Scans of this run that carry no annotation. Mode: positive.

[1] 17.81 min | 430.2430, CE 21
abundant, above 30% of base peak: 158.9640 430.2431
less abundant, 5-30%: 50.9192 60.0809 64.9774 85.9305 98.9843 195.1333 220.8543 376.4276

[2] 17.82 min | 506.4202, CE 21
abundant, above 30% of base peak: 79.4103 79.8337 94.8989 133.0678 228.8361

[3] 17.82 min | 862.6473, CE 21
abundant, above 30% of base peak: 200.2011 862.6453
less abundant, 5-30%: 118.9041 166.2130 269.3318 545.5987 667.4094

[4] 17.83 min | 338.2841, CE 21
abundant, above 30% of base peak: 256.2634 338.2862
less abundant, 5-30%: 83.0856 303.3037 321.3159

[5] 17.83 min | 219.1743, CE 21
abundant, above 30% of base peak: 219.1742
low abundance, below 5%: 49.9256 52.9199 55.9952 100.9382 159.0026 177.0903

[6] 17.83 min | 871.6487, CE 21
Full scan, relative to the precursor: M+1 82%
abundant, above 30% of base peak: 209.2014
less abundant, 5-30%: 239.7352 260.1555 295.9514 319.7976 322.0736 469.7920 505.5121 514.5300 692.0658

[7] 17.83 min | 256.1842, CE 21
abundant, above 30% of base peak: 256.1840
low abundance, below 5%: 125.1073 194.0092

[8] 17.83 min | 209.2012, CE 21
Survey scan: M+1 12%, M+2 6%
abundant, above 30% of base peak: 209.2010
low abundance, below 5%: 149.0233 167.0336

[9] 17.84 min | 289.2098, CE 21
abundant, above 30% of base peak: 88.1120
less abundant, 5-30%: 55.9502 61.0530 181.0712 221.8103

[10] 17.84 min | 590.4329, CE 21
abundant, above 30% of base peak: 102.1277 590.4299
less abundant, 5-30%: 202.9648 338.9047 496.9456

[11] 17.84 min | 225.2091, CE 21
abundant, above 30% of base peak: 100.1121 102.1276
less abundant, 5-30%: 88.1121

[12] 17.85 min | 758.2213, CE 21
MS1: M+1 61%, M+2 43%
abundant, above 30% of base peak: 758.2217
less abundant, 5-30%: 149.0448 221.0839 281.0512 299.0616 341.0180 355.0699 359.0290 415.0367 429.0884 503.1070
low abundance, below 5%: 102.0078 225.0422 239.0947 264.1385 277.1736 283.8691 295.1070 343.0053 504.5311 542.6668

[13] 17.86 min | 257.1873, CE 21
abundant, above 30% of base peak: 257.1874
low abundance, below 5%: 82.9330 85.1091 194.0087 195.0123

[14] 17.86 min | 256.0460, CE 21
abundant, above 30% of base peak: 194.0092 256.0460
less abundant, 5-30%: 125.1070

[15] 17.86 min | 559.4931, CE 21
abundant, above 30% of base peak: 73.9746 138.0974 192.0536 192.0655 199.8501 203.0371 406.8808 497.0603 517.4449

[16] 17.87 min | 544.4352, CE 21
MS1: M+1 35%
abundant, above 30% of base peak: 92.0432 102.7280 111.4409 137.7998 154.2455 199.3943 204.5462 205.6026 227.0834

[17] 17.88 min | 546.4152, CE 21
abundant, above 30% of base peak: 64.9514 69.9757 151.1280 156.1385 158.9640 176.0001 218.2786 443.0415 521.2643

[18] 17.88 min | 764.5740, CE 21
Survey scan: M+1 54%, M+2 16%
abundant, above 30% of base peak: 102.1277 764.5742

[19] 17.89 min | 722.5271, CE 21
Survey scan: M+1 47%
abundant, above 30% of base peak: 607.3896 663.4540 722.5265
less abundant, 5-30%: 495.2641 551.3275
low abundance, below 5%: 117.0595 364.7652 374.1084 592.8708 624.9886

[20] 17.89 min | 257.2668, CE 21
abundant, above 30% of base peak: 257.2668
low abundance, below 5%: 137.9291 195.0115 196.0049

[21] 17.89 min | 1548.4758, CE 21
abundant, above 30% of base peak: 358.5725 365.5655 397.9324 507.8408 509.5351 664.8105 782.8893

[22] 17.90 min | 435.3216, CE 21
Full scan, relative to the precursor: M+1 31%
abundant, above 30% of base peak: 435.3250
less abundant, 5-30%: 98.9841 124.8498 151.8458 322.6876

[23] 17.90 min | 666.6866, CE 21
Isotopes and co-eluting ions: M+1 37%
abundant, above 30% of base peak: 102.1276
less abundant, 5-30%: 76.0785 106.1077 136.1006 154.0581 464.8369 566.5712

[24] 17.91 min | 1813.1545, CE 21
abundant, above 30% of base peak: 167.6460 213.8960 231.8627 252.8047 253.9245 258.5040 506.2133 1443.6411

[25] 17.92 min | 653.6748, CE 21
abundant, above 30% of base peak: 88.1120 653.6734
less abundant, 5-30%: 391.2647 510.9741 544.4700

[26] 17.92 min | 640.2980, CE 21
abundant, above 30% of base peak: 102.1276
less abundant, 5-30%: 101.0968 144.0562 312.8383 314.7610 358.4010 419.3520 451.1685 525.5952 563.9304 567.1604

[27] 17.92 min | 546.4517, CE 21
abundant, above 30% of base peak: 156.1385
less abundant, 5-30%: 74.0004 242.7867 301.7292

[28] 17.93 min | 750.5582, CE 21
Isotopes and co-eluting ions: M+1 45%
abundant, above 30% of base peak: 88.1120 750.5581

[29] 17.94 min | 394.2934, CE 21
abundant, above 30% of base peak: 69.0743 149.0232 150.0267 195.1233 209.1174 328.6624 330.6867 394.2980

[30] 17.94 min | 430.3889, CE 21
abundant, above 30% of base peak: 158.9640
less abundant, 5-30%: 60.0809 64.9774 98.9842 174.2199 205.1532 344.6805 360.0316 399.8193 430.3896

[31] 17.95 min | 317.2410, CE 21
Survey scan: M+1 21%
abundant, above 30% of base peak: 102.1277
less abundant, 5-30%: 186.1664

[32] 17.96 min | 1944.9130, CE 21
abundant, above 30% of base peak: 302.1751 421.3543 462.1402 544.1180 723.2897 898.2065 1209.9458

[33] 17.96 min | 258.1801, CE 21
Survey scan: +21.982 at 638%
abundant, above 30% of base peak: 258.1785
less abundant, 5-30%: 196.0052
low abundance, below 5%: 56.0833 70.0234 90.9870

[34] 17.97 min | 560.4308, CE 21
abundant, above 30% of base peak: 170.1543 223.8520 412.7682 514.4107 518.4476

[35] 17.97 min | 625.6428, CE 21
abundant, above 30% of base peak: 88.1120 625.6391
less abundant, 5-30%: 86.8766 122.0735 202.8475 205.9872 242.1527 281.1296 366.2897 513.2563 538.5411 576.1918

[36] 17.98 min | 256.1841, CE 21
abundant, above 30% of base peak: 256.1841
low abundance, below 5%: 125.1074 194.0093

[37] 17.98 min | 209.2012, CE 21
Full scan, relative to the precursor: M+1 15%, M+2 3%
abundant, above 30% of base peak: 209.2010
low abundance, below 5%: 149.0232 167.0339

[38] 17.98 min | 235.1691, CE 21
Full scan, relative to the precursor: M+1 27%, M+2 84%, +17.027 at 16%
abundant, above 30% of base peak: 235.1691
low abundance, below 5%: 179.1068

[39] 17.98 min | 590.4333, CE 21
abundant, above 30% of base peak: 102.1277
less abundant, 5-30%: 82.0063 89.9555 127.0059 170.0402 271.9017 277.1915 290.8679 331.7792 550.5546 581.9738 590.4287

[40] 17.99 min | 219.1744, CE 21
abundant, above 30% of base peak: 219.1742
low abundance, below 5%: 65.0369 167.8692 177.0902

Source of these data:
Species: Homo sapiens; human cytomegalovirus
Mass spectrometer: Thermo Orbitrap Exploris 240
Time: 72 hours post infection
Material: cultured primary fibroblast cells
Strain: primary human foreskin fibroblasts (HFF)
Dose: 100 ug/mL
Method: positive mode, reversed phase C18
Treatment: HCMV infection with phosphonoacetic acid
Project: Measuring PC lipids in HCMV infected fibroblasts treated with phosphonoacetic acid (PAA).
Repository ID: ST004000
